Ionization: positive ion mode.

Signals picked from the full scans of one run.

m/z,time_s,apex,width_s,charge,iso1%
873.729,43,2.9e1,2,1,75
539.834,43,1.9e1,4,-,-
600.756,43,1.9e1,3,-,-
555.825,43,8.1e1,4,-,-
416.841,43,7.5e1,4,-,-
703.725,43,5.9e1,3,-,-
528.845,43,5.6e1,4,-,-
110.321,43,4.2e1,3,-,-
285.883,43,4.2e1,3,-,-
871.743,43,3.9e1,4,-,-
133.002,43,3.7e1,4,-,-
110.683,43,3.3e1,3,-,-
900.706,43,2.9e1,3,-,-
328.877,43,2.5e1,2,-,-
570.793,43,2.4e1,3,-,-
501.847,43,2.1e1,3,-,-
883.732,43,2.1e1,3,-,-
635.764,43,1.8e1,3,-,-
796.767,43,1.6e1,3,-,-
903.695,43,1.6e1,3,-,-
557.812,44,6.8e1,3,-,-
300.889,44,6.0e1,4,-,-
105.008,44,4.3e1,4,-,-
152.037,44,3.1e1,4,-,-
243.003,44,2.9e1,3,-,-
369.854,44,2.2e1,3,-,-
912.697,44,1.7e1,3,-,-
451.880,44,4.3e1,4,-,-
149.955,44,3.4e1,4,-,-
616.814,44,2.5e1,3,-,-
110.266,44,2.4e1,4,-,-
113.973,45,2.4e1,4,-,-
366.773,48,5.7e1,2,-,-
430.760,50,2.5e1,2,-,-
120.068,51,5.3e1,7,-,-
177.059,52,4.4e1,4,-,-
285.006,52,3.6e1,3,-,-
524.791,52,2.7e1,3,-,-
217.009,52,2.0e1,3,-,-
221.017,52,3.2e1,4,-,-
304.138,54,2.1e1,7,-,-
193.066,55,6.6e1,3,-,-
111.047,55,5.4e1,3,-,-
708.151,55,5.0e1,4,-,-
1391.289,55,3.1e1,3,-,-
783.146,56,8.2e1,3,-,-
1032.209,56,7.9e1,3,-,-
112.054,56,6.7e1,2,-,-
462.153,56,4.9e1,2,-,-
109.032,56,4.6e1,3,-,-
115.043,56,4.5e1,3,-,-
1569.308,56,3.3e1,2,-,-
189.036,56,2.7e1,4,-,-
414.019,56,1.8e1,4,-,-
152.057,56,8.0e1,2,-,-
279.034,56,7.6e1,4,-,-
696.665,56,4.3e1,2,-,-
515.098,56,3.8e1,3,-,-
106.053,56,1.9e1,7,-,-
739.091,57,6.4e1,5,-,-
396.010,57,5.4e1,8,-,-
381.522,57,4.1e1,3,-,-
451.022,57,3.8e1,5,-,-
354.081,57,3.4e1,3,-,-
134.045,57,6.9e1,4,-,-
805.118,57,6.0e1,8,-,-
837.063,57,5.2e1,8,-,-
860.058,57,4.1e1,6,-,-
354.087,57,2.1e1,4,-,-
843.072,58,4.5e1,4,-,-
499.085,58,4.5e1,4,-,-
185.010,58,3.9e1,4,-,-
861.035,58,3.8e1,2,-,-
553.017,58,3.0e1,3,-,-
836.052,58,2.8e1,4,-,-
169.012,59,6.3e1,3,-,-
143.037,59,3.0e1,5,-,-
210.935,59,1.9e1,3,-,-
227.012,59,6.1e1,3,-,-
585.061,59,4.5e1,3,-,-
222.931,59,2.0e1,4,-,-
518.974,60,3.4e1,5,-,-
500.990,61,4.3e1,8,-,-
219.022,61,2.2e1,6,-,-
500.080,61,1.4e1,3,-,-
165.055,62,2.9e1,4,-,-
133.062,62,1.5e1,6,-,-
494.989,62,3.3e1,12,-,-
476.134,63,3.5e1,5,-,-
739.094,63,3.0e1,3,-,-
776.044,63,2.6e1,7,-,-
432.991,63,2.1e1,5,-,-
105.112,63,1.7e1,5,-,-
460.170,63,2.0e1,2,-,-
275.985,64,3.5e1,11,-,-
323.994,65,1.7e1,4,-,-
157.012,66,3.4e1,4,-,-
279.037,66,1.7e1,3,-,-
205.943,66,1.3e1,6,-,-
134.046,67,2.4e1,7,-,-
115.042,67,2.3e1,5,-,-
230.981,68,3.0e1,6,-,-
147.075,68,2.7e1,5,-,-
368.978,68,1.5e1,6,-,-
242.980,69,3.4e1,6,-,-
247.032,70,6.3e1,8,-,-
322.953,70,2.1e1,3,-,-
143.038,70,2.1e1,10,-,-
157.014,71,3.3e1,13,-,-
129.021,71,2.3e1,3,-,-
348.062,71,1.6e1,4,-,-
165.053,71,3.0e1,13,-,-
127.040,71,2.6e1,7,-,-
264.999,71,2.2e1,4,-,-
264.007,71,1.8e1,5,-,-
261.041,72,2.1e1,3,-,-
113.967,72,1.7e1,5,-,-
189.032,72,2.4e1,17,-,-
141.964,72,2.4e1,9,-,-
305.114,72,1.4e1,4,-,-
543.097,73,6.1e1,3,-,-
147.079,73,3.5e1,3,-,-
127.043,73,2.7e1,8,-,-
150.059,73,2.0e1,7,-,-
145.049,73,1.6e1,4,-,-
325.024,74,6.2e1,4,-,-
362.984,74,5.4e1,4,-,-
396.014,74,3.7e1,11,-,-
242.982,75,2.0e1,3,-,-
128.955,75,1.6e1,5,-,-
738.082,75,1.5e1,3,-,-
230.988,76,2.3e1,4,-,-
113.967,76,1.4e1,5,-,-
158.968,76,1.7e1,6,-,-
494.974,77,2.4e1,4,-,-
139.001,77,1.7e1,7,-,-
514.092,78,6.4e1,3,-,-
101.027,79,2.1e1,4,-,-
356.134,79,5.0e1,3,-,-
136.062,80,7.0e1,2,-,-
308.084,80,4.8e1,5,-,-
112.055,80,4.8e1,4,-,-
486.076,80,3.1e1,3,-,-
451.005,80,2.9e1,3,-,-
175.110,81,1.7e1,4,-,-
111.013,81,1.6e1,7,-,-
383.061,83,2.0e1,5,-,-
139.007,84,3.0e1,7,-,-
141.959,84,3.5e1,9,-,-
158.960,84,1.6e1,5,-,-
290.116,85,1.5e1,3,-,-
104.058,86,4.1e1,7,-,-
348.050,87,6.4e1,5,-,-
128.954,87,1.8e1,6,-,-
127.039,87,1.4e1,6,-,-
118.089,88,1.4e1,4,-,-
307.051,88,1.6e1,4,-,-
113.028,89,7.7e1,5,-,-
227.008,89,6.5e1,3,-,-
125.025,89,6.1e1,3,-,-
450.953,89,5.1e1,4,-,-
451.961,89,3.4e1,5,-,-
123.010,89,2.0e1,3,-,-
222.057,90,5.5e1,4,-,-
405.962,90,4.7e1,3,-,-
440.954,90,4.1e1,5,-,-
143.035,90,4.0e1,6,-,-
170.016,90,2.3e1,3,-,-
247.119,90,4.6e1,3,-,-
589.022,90,2.0e1,5,-,-
157.013,91,6.5e1,4,-,-
111.012,91,6.0e1,5,-,-
175.022,91,2.5e1,5,-,-
406.119,91,5.2e1,4,1,27
439.971,91,4.9e1,3,-,-
338.073,91,4.3e1,4,-,-
187.105,91,2.6e1,6,-,-
394.960,91,2.4e1,5,-,-
115.039,91,1.6e1,7,-,-
130.052,92,4.4e1,7,-,-
248.018,92,2.5e1,3,-,-
673.131,92,4.9e1,5,1,20
287.964,92,3.4e1,4,-,-
229.146,93,6.4e1,7,-,-
113.966,93,3.3e1,5,-,-
143.033,93,1.8e1,6,-,-
229.150,93,6.3e1,4,-,-
158.001,93,1.3e1,7,-,-
115.046,95,1.3e1,6,-,-
128.952,96,2.5e1,9,-,-
130.969,96,3.3e1,18,-,-
113.970,97,3.3e1,3,-,-
130.053,97,4.1e1,3,-,-
524.168,97,1.8e1,4,-,-
143.960,97,1.6e1,5,-,-
211.970,98,1.5e1,4,-,-
182.076,99,4.8e1,4,1,15
524.160,100,1.7e1,6,-,-
170.077,100,2.0e1,8,-,-
143.966,103,1.8e1,6,-,-
